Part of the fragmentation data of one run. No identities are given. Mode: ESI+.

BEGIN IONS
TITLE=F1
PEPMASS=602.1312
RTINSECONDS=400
221.1384 13
199.0889 12
191.1287 21
190.1232 11
177.1140 81
173.1021 18
168.1104 18
147.1043 17
146.0912 18
134.0880 11
133.0871 100
131.0736 12
124.0774 13
102.0698 20
END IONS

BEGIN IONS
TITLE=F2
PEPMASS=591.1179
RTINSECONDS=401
235.1577 11
229.1528 9
221.1342 11
199.0901 12
191.1268 13
177.1108 45
175.1203 12
173.1170 12
173.0977 12
147.1011 20
146.0933 13
133.0852 100
131.0897 8
102.0671 20
END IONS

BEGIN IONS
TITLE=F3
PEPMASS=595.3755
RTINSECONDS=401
366.1681 15
265.1612 16
239.1490 20
229.1598 22
221.1328 22
191.1250 33
177.1117 89
173.1122 16
173.0966 16
153.0973 18
147.1002 27
146.0892 19
133.0874 100
131.0711 17
END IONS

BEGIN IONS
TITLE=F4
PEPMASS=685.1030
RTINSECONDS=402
283.1760 9
229.1575 12
221.1410 11
191.1305 13
177.1122 72
175.1106 12
173.1161 10
168.1051 8
147.0989 15
146.0925 12
133.0863 100
129.0910 13
124.0824 10
101.0612 12
END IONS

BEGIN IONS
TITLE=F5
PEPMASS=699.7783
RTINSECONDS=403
235.1536 10
229.1532 14
221.1398 13
197.1286 10
191.1290 21
177.1121 53
175.1120 15
173.1147 15
147.1013 20
146.0947 11
133.0857 100
131.0901 15
129.0927 12
117.0911 11
END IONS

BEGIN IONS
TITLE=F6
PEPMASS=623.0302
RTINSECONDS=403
623.0342 95
558.0173 33
541.0078 12
540.0064 100
477.9897 39
475.9948 26
455.9893 22
415.9739 14
413.9763 16
393.9699 23
351.9595 11
331.9542 13
289.9442 9
133.0860 14
END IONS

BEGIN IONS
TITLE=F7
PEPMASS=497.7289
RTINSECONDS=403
478.2059 20
461.1825 24
359.1227 36
341.1194 17
261.1196 25
248.0792 18
244.0945 44
233.1667 15
233.1254 51
185.0587 22
177.1109 18
136.0735 58
133.0837 35
116.0705 100
END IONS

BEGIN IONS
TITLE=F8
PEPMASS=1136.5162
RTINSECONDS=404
1136.5222 81
1038.5945 23
1038.5391 25
924.4158 53
923.4153 100
826.4296 23
825.4327 69
710.3789 19
709.3899 18
610.3242 24
497.2756 17
496.2826 24
397.2138 51
284.1250 19
END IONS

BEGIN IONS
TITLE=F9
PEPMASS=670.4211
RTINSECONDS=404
235.1544 13
221.1362 18
202.1192 14
199.0928 12
191.1274 19
180.1086 16
177.1120 77
173.1164 14
168.1063 12
147.1008 19
146.0934 12
133.0863 100
124.0795 14
102.0703 14
END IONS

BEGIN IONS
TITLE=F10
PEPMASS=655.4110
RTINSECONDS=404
245.1155 19
244.1285 19
221.1382 19
202.1218 13
191.1297 37
180.1084 15
177.1142 69
173.1194 18
173.1011 19
147.1022 27
133.0855 100
131.0882 14
129.0919 25
101.0635 14
END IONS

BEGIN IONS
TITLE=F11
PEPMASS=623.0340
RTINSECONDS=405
623.0356 90
558.0202 30
541.0117 12
540.0093 100
477.9936 40
475.9984 27
455.9893 18
415.9764 13
413.9764 14
393.9724 26
351.9637 9
331.9562 13
177.1119 11
133.0861 15
END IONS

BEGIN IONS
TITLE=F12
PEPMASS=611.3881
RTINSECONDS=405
235.1533 11
221.1358 14
199.0928 11
191.1256 18
180.1034 11
177.1120 54
175.0944 10
173.1118 9
147.1008 16
146.0939 11
134.0899 9
133.0859 100
129.0917 16
102.0690 9
END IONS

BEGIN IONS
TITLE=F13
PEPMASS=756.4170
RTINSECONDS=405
490.1560 28
375.1367 20
345.1823 21
344.1792 100
267.1328 26
264.1041 23
247.0729 33
227.1037 20
219.0817 15
201.1208 22
177.1113 45
176.0374 41
133.0854 41
129.1010 19
END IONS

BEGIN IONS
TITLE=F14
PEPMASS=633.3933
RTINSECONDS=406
221.1395 14
202.1165 11
199.0944 9
191.1308 20
190.1193 10
180.1058 12
177.1114 58
173.1086 12
168.1108 10
147.1006 25
146.0909 13
133.0856 100
129.0898 14
102.0665 15
END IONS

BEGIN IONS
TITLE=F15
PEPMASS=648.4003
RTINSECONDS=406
244.1283 38
235.1505 11
221.1385 19
191.1264 21
177.1114 61
175.1119 12
173.0980 13
168.1067 11
153.1019 12
147.1028 16
146.0961 16
133.0861 100
124.0786 13
102.0676 16
END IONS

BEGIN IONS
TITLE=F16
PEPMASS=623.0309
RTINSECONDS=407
623.0305 95
558.0177 37
541.0057 12
540.0041 100
477.9872 38
475.9916 24
455.9842 17
415.9723 16
413.9740 14
393.9714 22
351.9574 8
331.9512 13
177.1115 11
133.0860 19
END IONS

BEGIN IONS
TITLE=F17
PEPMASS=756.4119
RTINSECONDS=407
490.1573 21
375.1347 13
345.1821 20
344.1832 100
267.1320 27
264.1025 12
247.0723 19
227.1004 16
201.1224 16
197.1275 13
191.1291 17
177.1125 34
176.0382 33
133.0865 67
END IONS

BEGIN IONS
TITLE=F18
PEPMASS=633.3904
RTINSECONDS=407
235.1540 11
221.1430 19
195.1171 11
191.1274 24
177.1127 82
175.1125 11
173.1146 17
153.1007 14
151.0855 13
147.1009 25
146.0938 12
133.0858 100
131.0906 15
129.0926 13
END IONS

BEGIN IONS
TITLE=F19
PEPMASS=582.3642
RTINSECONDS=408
235.1544 14
221.1396 11
191.1276 22
186.1206 11
177.1121 85
175.1155 19
173.1152 13
147.1033 19
146.0937 18
134.0902 11
133.0861 100
129.0900 11
124.0810 14
109.0755 15
END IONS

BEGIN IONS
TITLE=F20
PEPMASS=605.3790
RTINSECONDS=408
553.3218 11
235.1515 14
221.1377 19
191.1262 25
188.1024 11
177.1125 73
173.1166 14
158.0924 13
147.1010 16
146.0946 15
133.0862 100
131.0881 16
129.0905 12
102.0696 14
END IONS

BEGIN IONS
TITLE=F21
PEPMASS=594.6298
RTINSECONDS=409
221.1374 19
199.0952 16
191.1265 16
180.1059 9
178.1140 11
177.1113 70
173.0990 15
147.1001 18
146.0937 19
133.0853 100
129.0906 14
124.0822 18
102.0689 13
101.0596 9
END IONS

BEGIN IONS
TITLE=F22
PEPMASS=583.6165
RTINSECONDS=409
221.1382 18
199.0954 13
195.1133 9
191.1236 15
177.1138 59
175.1093 9
173.1129 13
168.1087 10
147.0999 17
146.0923 16
133.0865 100
132.1052 8
129.0907 12
102.0682 17
END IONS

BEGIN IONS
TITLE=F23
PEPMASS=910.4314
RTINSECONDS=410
910.4269 100
799.3619 3
798.3611 6
797.3398 13
649.3309 4
406.2205 3
405.2050 4
383.2279 3
285.1203 2
245.1155 2
199.1129 2
177.1118 2
175.0993 2
133.0868 4
END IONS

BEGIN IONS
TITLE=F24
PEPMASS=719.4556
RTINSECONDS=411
245.1135 13
235.1530 12
221.1382 24
195.1077 11
191.1257 23
180.1047 12
177.1113 78
175.0995 12
173.1158 13
147.1010 27
146.0922 14
133.0855 100
129.0908 14
124.0815 11
END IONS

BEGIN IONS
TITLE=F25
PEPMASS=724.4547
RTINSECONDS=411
239.1385 17
221.1384 24
195.1124 20
191.1279 37
180.1061 20
177.1118 100
175.1137 19
173.1153 16
173.0994 21
151.0853 16
147.1007 25
146.0929 27
133.0862 96
129.0903 18
END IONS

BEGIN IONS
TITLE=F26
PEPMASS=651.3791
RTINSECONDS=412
310.1855 5
309.1796 23
245.1323 15
244.1288 100
227.1015 4
191.1272 6
180.1060 4
177.1115 13
147.1016 5
147.0757 16
133.0845 14
131.0871 4
129.0900 3
124.0794 4
END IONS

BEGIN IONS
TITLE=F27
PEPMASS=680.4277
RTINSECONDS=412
221.1400 22
202.1174 13
195.1111 16
191.1257 24
177.1111 75
173.0999 24
158.0909 14
153.0999 15
147.1021 23
146.0911 17
133.0853 100
131.0871 16
129.0916 18
124.0805 14
END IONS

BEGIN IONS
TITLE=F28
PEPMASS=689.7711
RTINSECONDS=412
235.1534 15
229.1513 14
221.1376 13
191.1277 28
177.1112 78
173.1190 12
173.0963 12
147.1015 18
146.0936 12
133.0848 100
132.0993 15
131.0854 11
129.0905 11
124.0781 9
END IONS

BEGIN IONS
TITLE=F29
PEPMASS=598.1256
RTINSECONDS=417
221.1366 16
202.1190 13
199.0945 15
195.1149 13
191.1277 29
177.1119 78
168.1067 13
147.1010 24
133.0858 100
131.0894 15
129.0921 12
124.0819 13
109.0755 14
102.0674 18
END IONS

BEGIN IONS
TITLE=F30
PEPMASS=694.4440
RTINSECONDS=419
235.1563 13
221.1391 14
191.1280 32
177.1123 69
175.1160 15
175.0988 12
173.1170 16
153.1009 11
147.1012 20
146.0942 11
133.0855 100
131.0888 14
129.0904 16
101.0595 12
END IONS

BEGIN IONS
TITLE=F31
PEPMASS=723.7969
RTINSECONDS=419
235.1554 17
221.1377 12
195.1145 11
191.1270 29
180.1056 15
177.1122 73
175.1140 12
173.1110 17
173.1013 16
153.1024 13
147.1014 24
146.0947 18
133.0860 100
129.0935 17
END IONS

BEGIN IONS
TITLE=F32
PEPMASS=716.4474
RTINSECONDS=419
246.1447 17
221.1388 16
215.1262 17
202.1210 18
193.1139 20
191.1283 31
180.1047 23
177.1133 90
175.1131 21
173.1136 19
168.1062 18
153.1000 17
147.1006 23
133.0865 100
END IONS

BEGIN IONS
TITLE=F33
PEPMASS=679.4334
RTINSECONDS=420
235.1534 14
230.1132 24
221.1372 14
191.1278 21
180.1047 12
177.1121 58
153.1019 11
147.1007 24
146.0932 12
133.0858 100
131.0882 15
129.0907 13
124.0812 12
102.0682 16
END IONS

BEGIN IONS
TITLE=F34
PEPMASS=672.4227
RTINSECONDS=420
205.1420 12
199.0951 12
197.1273 15
191.1289 25
180.1051 13
177.1125 62
173.1028 14
158.0917 14
153.1021 13
151.0849 13
147.1010 25
146.0935 15
133.0856 100
131.0880 15
END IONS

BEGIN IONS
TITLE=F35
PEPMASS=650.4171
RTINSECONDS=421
244.1303 16
235.1538 12
229.1542 10
221.1376 18
191.1271 27
177.1123 61
173.1166 14
153.1025 10
147.1013 19
133.0862 100
131.0896 16
129.0906 13
102.0674 11
101.0596 10
END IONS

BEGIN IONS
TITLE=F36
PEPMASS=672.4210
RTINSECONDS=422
235.1536 19
221.1381 20
217.1231 19
202.1202 18
191.1269 35
180.1057 20
177.1118 92
173.0999 16
153.0996 17
151.0854 16
147.1019 25
133.0854 100
131.0881 16
129.0905 23
END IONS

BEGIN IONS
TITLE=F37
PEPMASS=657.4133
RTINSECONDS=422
657.4062 14
199.0934 15
191.1284 27
187.1132 16
180.1092 13
177.1140 53
173.0958 20
153.1045 13
151.0857 13
147.1009 16
133.0860 100
131.0896 18
129.0917 16
102.0683 17
END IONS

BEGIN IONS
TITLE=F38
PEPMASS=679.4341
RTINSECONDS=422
235.1545 9
230.1162 9
229.1551 12
221.1378 16
191.1263 22
177.1131 65
173.1137 10
168.1102 9
153.1010 12
147.1022 17
146.0942 11
133.0860 100
131.0872 10
129.0900 12
END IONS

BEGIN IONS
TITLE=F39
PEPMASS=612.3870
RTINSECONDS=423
235.1555 16
221.1388 15
199.0949 18
191.1289 33
180.1084 15
177.1134 75
173.1127 18
147.1007 25
146.0969 21
133.0856 100
131.0898 22
109.0743 18
103.0731 18
102.0676 16
END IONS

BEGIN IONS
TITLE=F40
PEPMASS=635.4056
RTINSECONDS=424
235.1515 11
205.1425 9
202.1170 10
191.1272 19
180.1045 15
178.1133 12
177.1111 71
173.0992 18
147.1013 31
146.0921 20
133.0856 100
131.0901 14
129.0927 16
101.0617 11
END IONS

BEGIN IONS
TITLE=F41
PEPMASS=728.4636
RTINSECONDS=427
235.1522 15
221.1371 23
191.1244 31
187.1121 11
180.1039 13
177.1069 82
175.1101 13
173.1131 20
147.0977 23
146.0938 13
133.0844 100
131.0881 12
129.0873 25
101.0579 15
END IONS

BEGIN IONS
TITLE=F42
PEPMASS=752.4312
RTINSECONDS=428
474.1613 49
457.1301 21
248.1154 21
244.0904 27
231.0752 53
229.1146 33
201.1163 37
191.1260 22
177.1129 54
173.1168 22
147.1019 28
146.0935 22
133.0869 100
129.0934 22
END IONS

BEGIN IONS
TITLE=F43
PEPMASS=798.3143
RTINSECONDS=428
798.3195 100
780.3259 3
574.2107 4
460.1820 4
459.1815 15
230.1118 2
229.1521 3
221.1305 3
191.1289 7
178.1139 3
177.1096 9
133.0839 12
131.0921 3
129.0911 4
END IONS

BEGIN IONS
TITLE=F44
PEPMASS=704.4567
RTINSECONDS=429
235.1489 17
221.1357 20
202.1161 15
191.1250 41
187.1105 16
180.1042 22
177.1106 73
175.1120 16
173.1017 16
153.1028 17
147.0994 30
133.0850 100
131.0876 16
129.0897 17
END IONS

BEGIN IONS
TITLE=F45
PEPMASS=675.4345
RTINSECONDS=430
229.1541 24
221.1356 31
209.1247 27
199.0930 21
191.1244 38
177.1104 100
175.1139 29
173.0955 38
153.0998 36
147.0977 53
133.0847 100
131.0860 39
129.0842 33
102.0640 23
END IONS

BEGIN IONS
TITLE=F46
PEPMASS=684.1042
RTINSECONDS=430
235.1501 16
230.1130 23
221.1357 14
191.1289 30
180.1026 16
177.1110 72
175.1159 14
173.1032 15
147.0977 30
143.1061 13
138.0950 13
133.0823 100
131.0873 26
129.0875 21
END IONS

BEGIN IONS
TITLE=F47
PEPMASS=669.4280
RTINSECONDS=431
235.1524 14
221.1372 18
191.1276 21
177.1123 65
173.1153 11
173.0998 12
171.1024 11
168.1095 10
153.1013 15
147.1022 28
146.0929 18
133.0860 100
129.0906 15
102.0676 15
END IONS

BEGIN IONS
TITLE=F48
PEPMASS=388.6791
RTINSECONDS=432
366.1779 8
340.1581 13
294.1473 8
241.1016 8
225.1248 23
203.1045 100
198.1303 14
197.1311 87
185.0889 10
159.0779 21
141.0639 8
137.0797 9
136.0747 60
129.0669 6
END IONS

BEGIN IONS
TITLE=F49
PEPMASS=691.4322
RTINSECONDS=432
235.1525 13
217.1322 12
202.1190 16
199.0920 15
191.1242 34
180.1037 19
177.1116 56
173.1106 18
147.1019 23
133.0848 100
131.0843 13
129.0922 17
124.0798 14
109.0726 15
END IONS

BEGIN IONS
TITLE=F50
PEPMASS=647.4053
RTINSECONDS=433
611.3655 13
235.1542 13
221.1381 23
191.1284 37
187.1122 14
180.1032 13
177.1124 57
153.1004 16
147.1008 29
133.0858 100
131.0895 22
129.0900 20
124.0816 16
103.0758 16
END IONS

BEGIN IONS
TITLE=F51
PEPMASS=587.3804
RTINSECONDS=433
567.3391 11
523.3041 11
235.1550 14
221.1398 11
205.1420 12
191.1282 30
177.1124 70
173.1155 14
153.0995 11
147.1029 21
146.0946 10
133.0863 100
131.0885 10
129.0916 15
END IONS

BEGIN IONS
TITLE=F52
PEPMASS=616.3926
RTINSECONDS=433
235.1525 13
221.1366 16
205.1439 15
199.0931 14
191.1286 27
187.1101 13
177.1120 99
175.1139 15
173.1172 19
153.1023 14
147.1022 29
133.0860 100
131.0882 27
129.0911 13
END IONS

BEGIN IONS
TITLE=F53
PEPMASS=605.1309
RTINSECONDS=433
235.1567 15
229.1546 16
221.1428 20
197.1273 14
191.1277 44
177.1119 77
175.1128 19
173.1136 23
153.1018 14
147.1005 49
133.0874 100
131.0880 24
102.0707 22
101.0612 17
END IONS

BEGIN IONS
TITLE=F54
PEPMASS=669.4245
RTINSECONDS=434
221.1375 15
191.1281 26
187.1188 11
180.1101 13
177.1119 66
175.1210 13
173.1180 14
168.1080 15
153.0993 14
147.1017 25
134.0886 13
133.0851 100
129.0922 14
109.0751 15
END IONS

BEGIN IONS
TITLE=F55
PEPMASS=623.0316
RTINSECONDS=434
623.0319 97
558.0168 36
541.0090 10
540.0059 100
477.9890 40
475.9946 24
455.9878 23
415.9711 17
413.9764 20
393.9697 21
351.9590 10
331.9545 14
289.9426 10
133.0855 13
END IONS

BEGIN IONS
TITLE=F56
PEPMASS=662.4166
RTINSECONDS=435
235.1573 15
221.1351 26
203.1019 36
202.1157 20
199.0960 14
191.1282 33
177.1129 66
153.1031 17
147.1023 30
146.0934 16
136.0759 19
133.0863 100
131.0903 19
129.0913 19
END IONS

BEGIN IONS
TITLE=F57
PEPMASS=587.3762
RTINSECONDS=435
558.0190 12
551.3481 10
435.2646 10
239.1458 10
221.1393 12
205.1436 12
199.1019 17
191.1294 38
177.1122 84
173.1162 16
147.1004 25
133.0856 100
129.0915 21
101.0567 13
END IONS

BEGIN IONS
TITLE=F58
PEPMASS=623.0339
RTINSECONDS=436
623.0378 92
558.0204 32
541.0131 9
540.0082 100
477.9911 44
475.9964 24
455.9907 19
415.9757 14
413.9802 15
393.9726 19
351.9598 10
331.9560 11
177.1132 9
133.0861 12
END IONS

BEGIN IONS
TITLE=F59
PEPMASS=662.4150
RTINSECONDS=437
479.2835 11
205.1458 11
203.0995 38
202.1151 17
199.0933 22
197.1289 12
194.1234 11
191.1265 31
177.1111 63
175.1178 15
173.1060 21
147.1037 28
136.0744 20
133.0864 100
END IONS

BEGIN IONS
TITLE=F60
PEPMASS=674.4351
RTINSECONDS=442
479.2872 13
253.1562 12
235.1567 17
221.1415 15
205.1434 12
199.0961 14
191.1298 32
177.1120 95
173.1184 13
173.0955 16
147.1022 48
133.0856 100
131.0920 12
129.0902 19
END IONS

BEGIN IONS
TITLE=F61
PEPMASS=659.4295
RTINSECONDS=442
235.1501 15
221.1414 13
209.1387 13
205.1452 15
191.1282 26
177.1131 72
173.1154 15
147.1022 24
146.0925 14
133.0857 100
131.0875 14
129.0915 22
103.0741 12
101.0589 15
END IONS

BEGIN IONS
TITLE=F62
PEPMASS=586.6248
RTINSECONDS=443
558.0211 25
435.2525 15
217.1347 17
213.1129 19
209.1206 22
191.1333 46
180.1079 23
178.1148 20
177.1175 69
175.1083 19
173.1183 24
147.1055 35
133.0895 100
129.0972 19
END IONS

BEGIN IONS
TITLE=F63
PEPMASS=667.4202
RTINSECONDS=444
235.1568 21
231.1349 16
221.1338 14
209.1232 11
199.0920 16
191.1287 42
177.1147 75
175.1071 11
173.1238 14
173.1000 14
147.1041 25
146.0982 12
133.0877 100
129.0915 19
END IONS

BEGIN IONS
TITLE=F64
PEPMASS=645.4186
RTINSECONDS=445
235.1585 17
205.1406 14
199.0966 15
191.1298 36
177.1129 54
176.1272 12
173.1180 14
147.1040 26
138.0979 12
133.0872 100
131.0887 12
129.0923 12
103.0782 19
102.0700 21
END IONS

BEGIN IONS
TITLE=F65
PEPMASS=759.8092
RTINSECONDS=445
344.1828 25
244.1287 39
235.1577 23
229.1551 31
221.1428 23
215.1260 23
205.1452 22
191.1297 59
178.1163 32
177.1151 93
173.1160 22
147.1015 37
133.0866 100
129.0914 31
END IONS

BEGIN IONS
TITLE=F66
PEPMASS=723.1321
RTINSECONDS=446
479.2928 18
244.1280 40
235.1553 17
221.1386 14
205.1482 18
191.1277 51
177.1122 65
173.1164 17
161.1168 16
151.0832 19
147.1012 46
133.0858 100
129.0918 43
103.0733 17
END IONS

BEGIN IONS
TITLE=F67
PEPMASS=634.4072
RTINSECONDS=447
235.1571 12
221.1377 15
205.1449 20
197.1304 15
191.1284 33
177.1129 61
173.1183 16
173.1020 16
147.1017 36
138.0947 13
133.0863 100
131.0913 16
129.0892 21
103.0786 17
END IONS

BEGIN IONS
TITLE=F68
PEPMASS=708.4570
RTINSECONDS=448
235.1538 27
229.1538 14
221.1433 10
191.1282 46
177.1115 69
175.1137 13
173.1104 10
147.1014 35
138.0961 14
133.0857 100
131.0884 11
129.0916 28
103.0756 19
101.0597 16
END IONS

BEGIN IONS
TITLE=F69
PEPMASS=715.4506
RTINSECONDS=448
713.3095 22
713.2850 22
249.1700 20
235.1510 18
202.1215 21
199.0959 21
191.1277 38
187.1178 17
177.1121 74
173.1217 16
153.1038 19
147.1031 42
133.0872 100
129.0909 19
END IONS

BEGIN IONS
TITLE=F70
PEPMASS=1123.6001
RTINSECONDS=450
780.4126 30
653.3591 24
652.3635 68
583.3281 32
540.2990 27
539.2868 100
511.3228 14
511.2833 22
472.2434 22
455.2594 18
393.2242 19
392.2152 58
344.1786 63
295.1624 71
END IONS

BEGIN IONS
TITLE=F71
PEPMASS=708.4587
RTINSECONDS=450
667.2970 15
648.2959 18
266.1890 14
235.1551 12
221.1368 27
199.0938 16
191.1301 36
177.1118 66
173.1178 23
161.1124 18
147.1005 26
133.0845 100
129.0890 18
102.0712 12
END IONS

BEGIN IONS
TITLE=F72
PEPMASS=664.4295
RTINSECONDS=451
437.1918 21
235.1580 17
229.1583 21
205.1464 22
191.1258 46
180.1060 28
178.1134 16
177.1148 67
177.0943 27
147.1051 55
133.0859 100
131.0757 21
129.0904 23
101.0595 22
END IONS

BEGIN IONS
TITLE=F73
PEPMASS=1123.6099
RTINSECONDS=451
781.4327 19
780.4250 39
653.3699 29
652.3689 92
583.3195 56
540.2899 33
539.2839 100
511.2899 26
472.2378 45
392.2170 74
345.1773 19
344.1850 69
295.1682 41
227.0921 16
END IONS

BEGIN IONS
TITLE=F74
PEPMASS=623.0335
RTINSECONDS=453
623.0311 95
558.0153 32
541.0073 8
540.0056 100
477.9890 41
475.9956 21
457.9814 6
455.9861 17
415.9754 11
413.9754 12
393.9712 20
351.9584 8
331.9518 12
269.9365 5
END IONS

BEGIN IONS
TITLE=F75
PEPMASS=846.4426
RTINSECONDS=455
438.1927 3
437.1920 100
416.2124 14
415.2093 59
282.1413 5
281.1379 22
147.0639 5
136.0832 4
135.0793 29
133.0850 2
129.0551 4
120.0883 6
119.0852 63
107.0855 3
END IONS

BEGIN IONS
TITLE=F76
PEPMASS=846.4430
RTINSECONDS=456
438.2007 5
437.1960 100
416.2099 11
415.2148 38
282.1396 4
281.1357 11
245.1178 3
147.0671 4
136.0819 5
135.0809 26
133.0853 4
129.0542 5
120.0904 9
119.0863 48
END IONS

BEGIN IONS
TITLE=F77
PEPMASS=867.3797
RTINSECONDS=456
455.2352 5
455.1643 11
454.1721 28
453.3324 5
453.1671 100
438.1962 12
437.1961 72
245.1170 8
223.1507 6
211.1519 5
191.1286 7
177.1124 6
134.0905 10
133.0842 7
END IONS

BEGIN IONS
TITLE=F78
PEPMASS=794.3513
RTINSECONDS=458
794.3600 100
735.3422 7
437.1967 19
297.1901 6
249.1695 7
244.1314 6
229.1461 8
221.1357 9
191.1252 12
187.1456 6
177.1129 20
147.1015 16
133.0859 24
129.1040 6
END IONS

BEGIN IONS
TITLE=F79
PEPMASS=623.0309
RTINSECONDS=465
623.0251 91
558.0145 35
541.0010 11
540.0007 100
477.9826 40
475.9922 30
457.9779 10
455.9836 26
415.9732 18
413.9736 21
393.9658 28
351.9546 12
331.9513 14
289.9399 9
END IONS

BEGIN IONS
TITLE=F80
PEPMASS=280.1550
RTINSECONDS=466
193.1000 5
179.0800 8
175.1443 5
167.0906 4
166.0912 5
165.1018 3
161.1204 3
133.0592 5
131.0525 5
121.0844 18
120.0805 100
116.0676 3
107.0531 4
103.0502 10
END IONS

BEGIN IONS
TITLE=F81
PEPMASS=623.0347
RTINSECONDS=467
623.0336 88
558.0179 31
541.0092 9
540.0076 100
477.9892 35
475.9946 24
455.9881 17
415.9727 17
413.9793 14
393.9709 19
351.9603 8
331.9524 11
291.9380 5
289.9421 8
END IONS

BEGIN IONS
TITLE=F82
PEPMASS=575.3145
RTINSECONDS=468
316.1827 14
309.2055 13
308.1961 16
302.1469 13
270.1466 22
226.1530 22
220.1563 14
216.1435 26
215.1376 100
211.1435 14
199.1099 16
177.1146 17
133.0889 28
115.0756 12
END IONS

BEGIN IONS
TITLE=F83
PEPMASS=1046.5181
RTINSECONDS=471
1046.5100 100
954.9390 6
827.4114 8
583.3217 12
550.3060 7
539.2645 7
530.2451 12
490.2915 8
392.2449 6
360.1905 6
326.2136 9
247.1487 7
245.1176 14
244.1355 15
END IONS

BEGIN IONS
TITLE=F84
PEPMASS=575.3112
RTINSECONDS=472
537.2967 15
409.2487 8
391.2262 11
316.1865 7
308.1992 15
298.1333 8
229.1526 9
226.1555 13
216.1412 8
215.1389 100
211.1455 8
185.0589 6
176.1274 8
157.0634 9
END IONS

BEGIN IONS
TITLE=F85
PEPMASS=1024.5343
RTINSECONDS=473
653.3757 31
652.3660 52
584.3274 19
583.3227 34
540.2914 36
539.2900 100
511.2916 51
455.2680 16
393.2230 26
392.2178 78
373.1696 21
356.1513 19
295.1631 55
245.1093 56
END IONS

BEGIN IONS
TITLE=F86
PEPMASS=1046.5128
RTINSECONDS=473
1046.5226 100
827.4613 5
781.4186 6
530.2474 6
472.2150 5
456.2644 6
381.1256 5
360.1243 5
359.0580 5
355.1943 5
272.1649 6
245.1175 13
221.1332 5
183.1502 8
END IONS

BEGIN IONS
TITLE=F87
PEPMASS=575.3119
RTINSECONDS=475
537.2987 9
391.2397 8
337.1101 10
308.2026 12
270.1456 16
264.1766 6
229.1556 7
223.1584 6
216.1425 19
215.1380 100
211.1380 6
188.0674 9
177.1125 8
176.1336 7
END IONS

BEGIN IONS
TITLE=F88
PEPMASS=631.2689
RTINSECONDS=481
631.2711 17
571.2617 14
351.1905 11
328.1505 10
283.1415 10
258.1117 19
249.1652 12
230.1026 23
230.0790 10
229.0981 100
191.1236 10
184.0879 19
177.1026 10
147.0791 14
END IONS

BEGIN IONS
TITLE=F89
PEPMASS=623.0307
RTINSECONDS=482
623.0286 88
558.0168 35
540.9990 11
540.0027 100
477.9890 51
475.9926 29
457.9888 6
455.9852 22
415.9738 16
413.9743 20
393.9732 21
351.9607 11
331.9562 12
289.9439 9
END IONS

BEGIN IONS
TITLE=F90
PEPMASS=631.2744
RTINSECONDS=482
571.2584 8
451.2023 8
284.1379 9
258.1054 18
249.1630 10
241.0771 10
230.1176 9
230.0949 13
229.0957 100
185.0674 10
184.0754 20
183.0934 15
133.0864 8
133.0694 9
END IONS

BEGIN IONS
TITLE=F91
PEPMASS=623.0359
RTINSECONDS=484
623.0294 97
558.0139 33
541.0090 12
540.0043 100
478.9864 8
477.9855 40
475.9938 19
457.9786 7
455.9838 23
415.9703 16
413.9799 15
393.9697 26
351.9644 9
331.9532 11
END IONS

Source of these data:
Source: Cutibacterium acnes
Acquired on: maXis
Sample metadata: treatment: monoculture; setting: anaerobic; material: culture XAD16 extract; medium: BHI with XAD16; extract: methanol-water (4:1); strain: KPA171202; method: C18 reversed phase, maXis Q-TOF, ESI positive
Title: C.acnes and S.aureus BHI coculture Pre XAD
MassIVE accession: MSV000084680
